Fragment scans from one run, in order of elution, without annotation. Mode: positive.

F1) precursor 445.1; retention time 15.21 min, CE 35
{"ions": [[309.1, 25], [323.0, 29], [331.0, 187], [335.0, 26], [341.1, 153], [348.2, 27], [351.0, 105], [360.3, 41], [368.3, 26], [369.0, 32], [372.9, 26], [377.8, 25], [387.2, 249], [387.8, 84], [388.7, 27], [396.5, 55], [397.5, 24], [399.2, 37], [401.1, 32], [402.2, 50], [408.9, 44], [414.7, 48], [415.4, 43], [417.2, 25], [418.6, 82], [423.4, 36], [426.2, 126], [427.0, 1000], [427.9, 120], [428.6, 133], [429.2, 779], [432.4, 54], [435.2, 132], [436.0, 254], [436.8, 51], [444.9, 180]]}

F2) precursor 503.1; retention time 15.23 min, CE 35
{"ions": [[221.1, 100], [265.2, 27], [281.1, 1000], [298.8, 91], [341.1, 176], [388.9, 72], [408.9, 98], [415.0, 293], [427.0, 26], [435.2, 23], [445.3, 21], [446.0, 25], [459.3, 36], [463.3, 26], [466.8, 26], [468.5, 20], [471.2, 30], [472.4, 23], [480.6, 33], [481.9, 32], [483.1, 27], [484.2, 92], [484.9, 300], [486.0, 48], [492.5, 53], [493.4, 150], [494.4, 88], [502.9, 59]]}

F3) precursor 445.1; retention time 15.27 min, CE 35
{"ions": [[309.1, 26], [330.5, 40], [331.1, 160], [341.1, 167], [350.5, 29], [351.1, 138], [354.0, 26], [360.2, 47], [361.1, 41], [368.2, 21], [372.1, 69], [387.6, 301], [388.2, 66], [393.1, 37], [395.8, 35], [399.2, 59], [401.2, 55], [402.3, 22], [405.9, 27], [408.8, 49], [414.8, 62], [417.4, 32], [420.1, 41], [423.0, 44], [424.7, 60], [426.3, 103], [427.1, 1000], [428.0, 183], [429.0, 875], [429.8, 47], [430.5, 23], [433.4, 22], [434.5, 36], [435.5, 329], [436.4, 77], [445.0, 98]]}

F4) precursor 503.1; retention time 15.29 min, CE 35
{"ions": [[221.2, 95], [265.2, 34], [281.1, 1000], [298.6, 70], [341.0, 106], [374.3, 21], [389.0, 107], [409.0, 93], [415.1, 277], [444.9, 29], [445.9, 47], [466.9, 36], [471.6, 25], [472.3, 48], [474.4, 34], [484.5, 93], [485.1, 351], [486.0, 74], [488.0, 23], [492.4, 69], [493.5, 174], [494.2, 124], [503.0, 59]]}

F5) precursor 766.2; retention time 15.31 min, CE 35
{"ions": [[628.2, 49], [629.7, 90], [634.8, 62], [651.8, 512], [670.1, 92], [671.9, 168], [672.9, 174], [677.3, 51], [688.6, 105], [689.9, 52], [699.9, 60], [705.2, 92], [706.3, 147], [709.1, 57], [716.8, 162], [717.6, 103], [721.4, 60], [723.5, 74], [729.7, 60], [730.4, 75], [735.7, 82], [737.1, 96], [739.2, 69], [742.6, 194], [744.4, 128], [745.5, 162], [746.4, 63], [747.6, 1000], [748.4, 471], [749.1, 352], [750.0, 143], [751.1, 56], [752.8, 90], [756.1, 125], [757.2, 71], [766.0, 60]]}

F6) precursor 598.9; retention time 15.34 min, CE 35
{"ions": [[463.0, 53], [470.1, 125], [484.3, 195], [485.1, 165], [499.6, 41], [501.7, 43], [503.0, 34], [504.2, 127], [505.1, 124], [517.2, 39], [520.1, 42], [522.9, 52], [532.3, 66], [533.2, 34], [535.2, 45], [540.9, 87], [541.8, 172], [550.3, 107], [552.8, 99], [562.8, 78], [567.4, 37], [568.7, 50], [572.2, 60], [576.3, 90], [577.7, 46], [578.8, 45], [580.0, 311], [581.0, 1000], [582.3, 79], [583.5, 55], [586.5, 36], [587.5, 35], [589.0, 236], [589.9, 189], [590.5, 111], [598.8, 65]]}

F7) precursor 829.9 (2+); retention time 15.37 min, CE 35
{"ions": [[600.4, 41], [622.2, 51], [693.0, 86], [697.2, 37], [701.4, 36], [714.8, 249], [715.8, 116], [718.5, 36], [732.9, 37], [733.8, 49], [734.9, 87], [735.9, 165], [762.6, 36], [772.4, 133], [785.4, 81], [786.3, 64], [791.3, 34], [792.2, 55], [793.5, 117], [798.3, 41], [799.2, 39], [805.7, 44], [806.6, 364], [807.6, 162], [808.6, 107], [810.5, 130], [811.1, 1000], [811.9, 550], [812.7, 189], [814.6, 101], [816.4, 84], [817.7, 65], [818.4, 34], [819.8, 37], [821.0, 34], [829.8, 37]]}

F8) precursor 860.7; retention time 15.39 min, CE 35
{"ions": [[588.8, 54], [632.1, 58], [723.3, 115], [724.1, 133], [724.9, 130], [745.9, 530], [746.8, 455], [764.6, 106], [765.8, 49], [767.0, 151], [782.1, 42], [784.8, 52], [792.1, 69], [800.5, 123], [801.3, 57], [802.6, 76], [803.4, 77], [807.6, 72], [820.0, 47], [821.0, 65], [821.7, 45], [823.9, 143], [824.8, 55], [827.8, 44], [829.9, 50], [831.9, 92], [833.3, 72], [836.3, 68], [838.9, 139], [839.6, 533], [840.8, 59], [841.8, 374], [842.9, 1000], [844.0, 52], [844.7, 437], [849.2, 47]]}

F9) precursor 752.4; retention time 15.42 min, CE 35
{"ions": [[605.6, 43], [623.5, 1000], [624.5, 319], [638.0, 52], [658.2, 29], [659.1, 39], [721.6, 29], [733.0, 22], [733.9, 174], [734.8, 106], [735.8, 24]]}

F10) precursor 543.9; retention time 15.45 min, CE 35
{"ions": [[429.0, 300], [430.1, 93], [448.1, 106], [449.1, 616], [450.0, 276], [466.2, 66], [472.2, 71], [477.5, 63], [482.5, 63], [486.3, 207], [487.3, 142], [491.6, 60], [499.1, 80], [500.2, 117], [503.3, 87], [504.1, 59], [504.7, 64], [506.0, 61], [507.6, 145], [512.0, 127], [513.7, 104], [515.3, 73], [516.4, 190], [520.3, 108], [523.5, 120], [525.0, 714], [526.0, 1000], [527.0, 333], [528.0, 78], [528.8, 333], [532.3, 60], [533.3, 114], [534.3, 499], [535.2, 556], [535.9, 86], [543.8, 110]]}

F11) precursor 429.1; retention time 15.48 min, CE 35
{"ions": [[209.0, 20], [293.1, 147], [315.1, 57], [319.0, 50], [335.0, 44], [341.0, 1000], [357.6, 20], [358.7, 97], [371.7, 30], [410.8, 99], [419.5, 21]]}

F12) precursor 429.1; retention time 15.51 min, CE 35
{"ions": [[293.2, 121], [315.0, 54], [318.9, 52], [335.0, 43], [341.0, 1000], [358.6, 111], [371.6, 21], [410.4, 32], [411.1, 61]]}

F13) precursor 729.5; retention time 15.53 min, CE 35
{"ions": [[299.3, 61], [327.2, 38], [356.4, 50], [370.3, 54], [398.2, 59], [413.3, 94], [427.4, 55], [431.3, 172], [498.5, 132], [508.4, 89], [526.5, 470], [530.6, 243], [565.4, 135], [566.5, 44], [583.4, 188], [592.9, 73], [594.0, 36], [600.8, 43], [601.5, 910], [614.9, 239], [615.8, 58], [635.1, 145], [636.0, 83], [671.6, 57], [672.2, 45], [684.6, 41], [692.8, 37], [693.8, 83], [698.7, 82], [704.8, 36], [710.1, 89], [710.8, 335], [711.6, 1000], [713.2, 51], [717.0, 53], [720.2, 92]]}

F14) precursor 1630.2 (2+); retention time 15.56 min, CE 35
{"ions": [[991.7, 244], [1497.4, 350], [1516.5, 747], [1599.5, 1000], [1612.2, 943]]}

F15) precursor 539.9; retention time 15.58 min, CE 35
{"ions": [[380.8, 29], [403.1, 51], [425.0, 76], [425.9, 47], [445.0, 106], [446.0, 207], [465.1, 34], [479.4, 206], [480.3, 48], [482.2, 117], [483.1, 76], [487.4, 29], [491.5, 64], [492.4, 28], [494.2, 48], [495.8, 31], [503.1, 45], [506.3, 23], [508.9, 58], [515.5, 26], [517.0, 69], [517.8, 60], [519.2, 46], [520.5, 49], [521.4, 678], [522.2, 404], [522.9, 1000], [524.2, 65], [524.9, 32], [526.0, 42], [527.1, 34], [527.7, 51], [529.8, 96], [530.6, 290], [531.4, 61], [539.8, 65]]}

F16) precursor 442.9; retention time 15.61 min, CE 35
{"ions": [[221.2, 48], [307.0, 662], [316.9, 68], [323.0, 60], [328.0, 50], [329.1, 132], [348.0, 105], [349.1, 191], [364.5, 56], [377.4, 41], [383.6, 60], [385.4, 66], [396.2, 74], [397.7, 69], [398.5, 60], [399.2, 88], [401.0, 45], [406.6, 65], [407.4, 72], [411.0, 110], [412.1, 155], [412.8, 156], [413.4, 47], [415.4, 82], [420.1, 58], [421.9, 92], [422.6, 93], [424.2, 493], [425.0, 1000], [426.0, 225], [427.7, 115], [430.7, 40], [432.7, 88], [433.6, 370], [434.4, 183], [443.0, 187]]}

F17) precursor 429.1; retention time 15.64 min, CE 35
{"ions": [[209.0, 22], [293.0, 155], [315.0, 57], [319.1, 65], [335.0, 59], [341.1, 1000], [358.0, 59], [358.7, 77], [372.0, 34], [410.4, 29], [411.1, 71], [419.7, 42]]}

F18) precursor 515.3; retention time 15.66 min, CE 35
{"ions": [[157.9, 107], [175.1, 511], [214.2, 76], [225.2, 131], [242.2, 417], [257.3, 717], [271.3, 81], [274.3, 164], [323.2, 47], [324.2, 44], [341.3, 183], [367.3, 95], [368.2, 97], [379.2, 49], [382.3, 81], [385.4, 118], [400.9, 68], [402.3, 81], [420.9, 180], [457.6, 100], [463.4, 72], [469.8, 43], [473.6, 55], [478.9, 67], [479.9, 64], [480.5, 426], [481.5, 571], [484.3, 56], [487.2, 43], [496.8, 542], [497.7, 416], [498.5, 1000], [500.2, 60], [504.6, 65], [505.6, 230], [506.6, 225]]}

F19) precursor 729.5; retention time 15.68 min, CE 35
{"ions": [[281.3, 34], [299.2, 58], [327.0, 41], [356.4, 46], [370.2, 43], [374.3, 34], [398.2, 57], [413.2, 60], [427.4, 40], [431.4, 136], [481.4, 27], [498.3, 89], [508.5, 77], [512.3, 26], [526.5, 364], [530.4, 201], [565.5, 66], [583.4, 190], [584.4, 46], [593.0, 29], [600.7, 45], [601.5, 640], [614.9, 148], [635.0, 80], [636.0, 39], [685.0, 33], [693.2, 66], [694.3, 33], [706.8, 36], [707.7, 44], [709.7, 73], [711.4, 1000], [712.5, 73], [714.6, 45], [718.1, 26], [720.5, 34]]}

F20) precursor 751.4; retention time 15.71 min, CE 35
{"ions": [[605.5, 38], [623.5, 1000], [636.9, 46], [732.2, 25], [733.3, 144], [734.3, 33]]}

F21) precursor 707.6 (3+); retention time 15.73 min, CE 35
{"ions": [[564.5, 54], [571.0, 137], [574.8, 45], [579.2, 93], [586.1, 43], [592.3, 57], [593.0, 798], [594.0, 107], [611.9, 53], [612.9, 319], [613.9, 310], [630.6, 132], [631.4, 65], [633.8, 54], [641.2, 78], [643.6, 163], [647.6, 59], [650.1, 103], [665.9, 79], [670.8, 184], [671.8, 100], [674.6, 96], [676.7, 105], [677.5, 86], [678.4, 38], [683.0, 46], [685.3, 120], [686.2, 40], [689.1, 1000], [690.1, 450], [690.8, 154], [691.7, 72], [692.8, 76], [697.0, 86], [698.2, 424], [699.2, 92]]}

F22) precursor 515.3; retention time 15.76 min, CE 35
{"ions": [[157.6, 45], [158.3, 86], [175.1, 459], [208.1, 35], [214.2, 49], [225.0, 129], [242.1, 377], [257.2, 563], [271.2, 70], [274.3, 156], [323.2, 37], [324.5, 50], [325.3, 54], [341.3, 190], [367.2, 108], [368.3, 98], [382.4, 68], [385.4, 95], [401.0, 34], [402.3, 67], [420.2, 32], [421.1, 75], [463.4, 71], [469.5, 45], [473.3, 71], [480.3, 424], [481.3, 551], [484.7, 38], [485.5, 40], [492.6, 34], [496.4, 103], [497.2, 483], [498.4, 1000], [499.6, 49], [505.2, 106], [506.0, 123]]}

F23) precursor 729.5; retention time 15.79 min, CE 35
{"ions": [[299.2, 88], [338.3, 34], [353.3, 37], [356.3, 70], [370.2, 40], [374.4, 47], [398.3, 35], [413.4, 91], [427.3, 46], [431.4, 186], [498.5, 88], [508.5, 89], [526.5, 458], [530.5, 214], [565.4, 74], [583.4, 239], [593.0, 39], [600.8, 67], [601.5, 891], [615.0, 183], [634.9, 72], [635.9, 41], [665.4, 39], [669.4, 32], [685.5, 41], [693.1, 56], [693.7, 65], [694.6, 30], [698.8, 85], [710.3, 90], [711.0, 247], [711.7, 1000], [713.0, 36], [713.9, 45], [719.1, 41], [720.2, 39]]}

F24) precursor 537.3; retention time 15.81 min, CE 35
{"ions": [[282.1, 25], [380.8, 24], [381.4, 240], [401.1, 21], [422.9, 30], [442.9, 67], [477.4, 505], [478.3, 24], [514.6, 25], [518.8, 229], [519.5, 1000], [520.4, 79], [527.6, 66], [528.6, 30]]}

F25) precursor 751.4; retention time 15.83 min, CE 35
{"ions": [[495.4, 23], [605.6, 27], [623.5, 1000], [637.2, 38], [732.9, 66], [733.7, 77]]}

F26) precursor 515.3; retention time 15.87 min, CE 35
{"ions": [[158.1, 71], [175.2, 483], [208.1, 43], [214.2, 55], [225.2, 135], [239.3, 28], [242.0, 422], [257.2, 621], [271.2, 99], [274.3, 171], [323.5, 36], [324.3, 56], [325.2, 51], [341.2, 144], [367.3, 116], [368.4, 93], [382.3, 80], [385.4, 100], [400.9, 41], [402.3, 48], [420.4, 27], [421.1, 43], [458.0, 35], [463.3, 78], [470.5, 26], [473.3, 65], [478.8, 32], [479.7, 62], [480.4, 435], [481.3, 591], [492.5, 63], [496.6, 146], [497.4, 336], [498.4, 1000], [505.6, 99], [506.3, 47]]}

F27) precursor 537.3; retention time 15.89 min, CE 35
{"ions": [[381.3, 197], [443.0, 41], [476.8, 58], [477.4, 348], [519.4, 1000], [520.4, 45], [527.4, 29], [528.4, 20]]}

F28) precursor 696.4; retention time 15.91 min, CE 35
{"ions": [[226.2, 33], [480.4, 24], [497.4, 49], [522.4, 32], [523.5, 28], [559.7, 20], [560.6, 47], [568.5, 20], [582.0, 50], [602.0, 23], [603.0, 21], [618.5, 68], [619.5, 20], [623.9, 22], [632.7, 23], [660.2, 27], [661.6, 64], [662.6, 92], [665.5, 35], [672.0, 22], [678.0, 197], [678.6, 881], [679.6, 1000], [686.1, 24], [686.8, 31], [687.8, 43]]}

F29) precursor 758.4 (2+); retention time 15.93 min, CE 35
{"ions": [[482.1, 21], [532.2, 29], [612.3, 27], [622.0, 35], [642.5, 114], [644.1, 42], [655.4, 52], [662.6, 21], [664.1, 129], [664.8, 28], [670.6, 29], [689.4, 23], [693.6, 50], [694.5, 445], [697.4, 73], [698.4, 47], [706.6, 93], [715.5, 213], [716.2, 33], [719.3, 38], [720.2, 30], [722.3, 28], [726.9, 32], [728.4, 540], [729.3, 23], [734.7, 24], [737.2, 1000], [738.3, 20], [739.6, 156], [740.7, 224], [741.6, 119], [742.9, 21], [784.7, 36]]}

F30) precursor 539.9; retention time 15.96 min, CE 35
{"ions": [[382.1, 44], [383.3, 61], [425.1, 59], [426.2, 33], [443.1, 55], [445.0, 89], [446.0, 129], [463.9, 25], [472.7, 29], [477.1, 29], [479.2, 1000], [480.4, 160], [482.3, 90], [490.9, 81], [492.4, 25], [494.6, 29], [497.4, 36], [501.7, 33], [503.1, 41], [504.2, 51], [507.5, 33], [509.5, 45], [512.3, 34], [518.1, 86], [519.3, 77], [520.7, 115], [521.3, 804], [522.0, 346], [522.7, 689], [523.9, 28], [524.8, 42], [528.7, 30], [529.5, 37], [530.3, 235], [531.2, 206], [540.1, 74]]}

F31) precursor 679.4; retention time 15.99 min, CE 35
{"ions": [[212.2, 59], [226.2, 198], [255.2, 23], [272.3, 88], [366.4, 30], [394.2, 84], [463.3, 114], [480.5, 37], [487.4, 94], [497.4, 303], [504.7, 27], [505.5, 73], [522.5, 70], [523.5, 110], [549.9, 52], [564.8, 48], [582.1, 30], [584.9, 87], [601.6, 20], [602.6, 27], [617.6, 25], [618.5, 33], [619.4, 138], [634.5, 26], [635.4, 20], [643.9, 21], [644.7, 60], [645.6, 239], [659.4, 23], [660.7, 78], [661.6, 340], [662.5, 1000], [670.6, 22]]}

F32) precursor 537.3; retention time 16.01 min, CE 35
{"ions": [[282.2, 22], [381.4, 222], [442.9, 33], [477.3, 478], [478.4, 27], [518.8, 121], [519.4, 1000], [520.3, 57], [527.8, 22]]}

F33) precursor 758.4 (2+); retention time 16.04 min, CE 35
{"ions": [[418.4, 45], [482.3, 28], [629.8, 35], [634.2, 49], [642.4, 100], [643.8, 104], [646.6, 27], [655.5, 53], [664.0, 154], [665.0, 46], [666.2, 27], [670.6, 26], [693.7, 102], [694.5, 525], [697.4, 37], [698.3, 40], [700.9, 30], [706.9, 82], [709.2, 27], [715.7, 277], [718.9, 39], [719.9, 94], [721.9, 28], [722.6, 49], [726.9, 34], [728.0, 156], [728.7, 365], [734.5, 33], [735.9, 48], [737.1, 1000], [739.6, 178], [740.6, 334], [741.6, 124], [746.6, 33], [749.0, 47], [784.5, 38]]}

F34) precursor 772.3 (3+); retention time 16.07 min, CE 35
{"ions": [[637.5, 161], [657.6, 225], [678.4, 234], [694.4, 117], [701.2, 265], [709.8, 291], [710.4, 274], [711.4, 135], [718.8, 505], [729.7, 149], [733.2, 127], [735.5, 381], [738.5, 172], [741.2, 167], [742.3, 115], [747.4, 219], [750.3, 149], [752.2, 192], [753.6, 546], [754.5, 755], [755.2, 254], [758.2, 265], [760.6, 1000], [782.0, 121], [795.0, 168], [819.7, 122], [822.6, 210], [848.0, 135], [879.6, 750], [905.0, 138], [948.6, 199], [982.9, 149], [992.1, 178], [1076.1, 245], [1085.0, 391], [1213.6, 137]]}

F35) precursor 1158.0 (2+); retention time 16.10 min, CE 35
{"ions": [[684.5, 170], [879.7, 24], [1024.8, 23], [1046.1, 39], [1058.9, 23], [1118.7, 44], [1125.0, 21], [1127.7, 293], [1131.3, 60], [1136.6, 1000], [1139.7, 162], [1140.6, 167], [1588.8, 266]]}

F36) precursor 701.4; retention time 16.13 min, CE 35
{"ions": [[526.5, 43], [544.5, 46], [545.4, 147], [572.3, 46], [586.9, 71], [607.1, 33], [637.0, 51], [640.8, 63], [641.5, 368], [642.4, 27], [681.5, 22], [682.8, 210], [683.5, 1000], [684.5, 41], [692.1, 44]]}

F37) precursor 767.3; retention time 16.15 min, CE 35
{"ions": [[411.3, 151], [450.4, 52], [451.4, 67], [468.3, 91], [536.4, 168], [539.2, 53], [621.5, 64], [631.0, 63], [639.3, 165], [652.7, 92], [653.5, 485], [673.1, 53], [692.5, 63], [700.9, 57], [702.1, 71], [703.5, 179], [706.5, 127], [707.4, 140], [709.8, 129], [723.4, 65], [731.3, 124], [732.4, 65], [736.5, 64], [739.1, 56], [740.4, 114], [745.3, 104], [746.3, 182], [747.6, 95], [748.7, 576], [749.5, 1000], [751.4, 90], [752.3, 114], [753.0, 95], [754.9, 186], [755.6, 101], [757.8, 86]]}

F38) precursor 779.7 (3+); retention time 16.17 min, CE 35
{"ions": [[588.4, 92], [652.4, 153], [665.5, 123], [666.4, 64], [685.8, 108], [715.7, 120], [716.5, 355], [719.5, 72], [743.4, 66], [744.2, 65], [750.3, 244], [752.5, 108], [753.3, 66], [754.0, 127], [756.7, 97], [758.1, 149], [759.3, 764], [760.1, 634], [761.3, 188], [762.4, 747], [763.2, 263], [764.3, 191], [765.4, 497], [766.1, 703], [768.3, 1000], [806.2, 161], [1014.0, 120], [1035.8, 180], [1048.8, 143], [1057.1, 302], [1057.9, 178], [1079.3, 93], [1092.3, 65], [1100.6, 156], [1101.5, 164], [1105.8, 75]]}

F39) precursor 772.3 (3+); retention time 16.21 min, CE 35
{"ions": [[607.2, 113], [657.5, 174], [678.3, 357], [694.5, 153], [697.7, 116], [700.8, 214], [705.1, 121], [710.2, 388], [718.8, 682], [727.4, 129], [729.5, 134], [735.6, 416], [738.8, 142], [746.1, 147], [747.4, 233], [748.7, 141], [750.1, 207], [752.1, 232], [753.5, 445], [754.4, 962], [757.7, 159], [758.4, 180], [760.6, 1000], [762.7, 201], [791.1, 124], [801.9, 101], [810.7, 121], [819.6, 119], [822.4, 192], [848.0, 124], [879.5, 662], [948.6, 252], [983.0, 109], [992.0, 145], [1076.1, 241], [1085.0, 237]]}

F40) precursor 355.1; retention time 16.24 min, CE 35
{"ions": [[266.9, 1000], [269.0, 22], [284.9, 180], [337.1, 40], [339.2, 42]]}

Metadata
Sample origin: Homo sapiens
Acquired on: Thermo LTQ XL
Run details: material: sweat; method: gel loaded with 2ug_Protein; treatment: exercise on treadmill; fraction: gel slice K; chromatography: Reversed phase; Easy-Spray PepMap 50µm x 150µm, 100Å, 2µm
Data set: The in-gel proteomic characterization of exercise-induced sweat - (part III)
Repository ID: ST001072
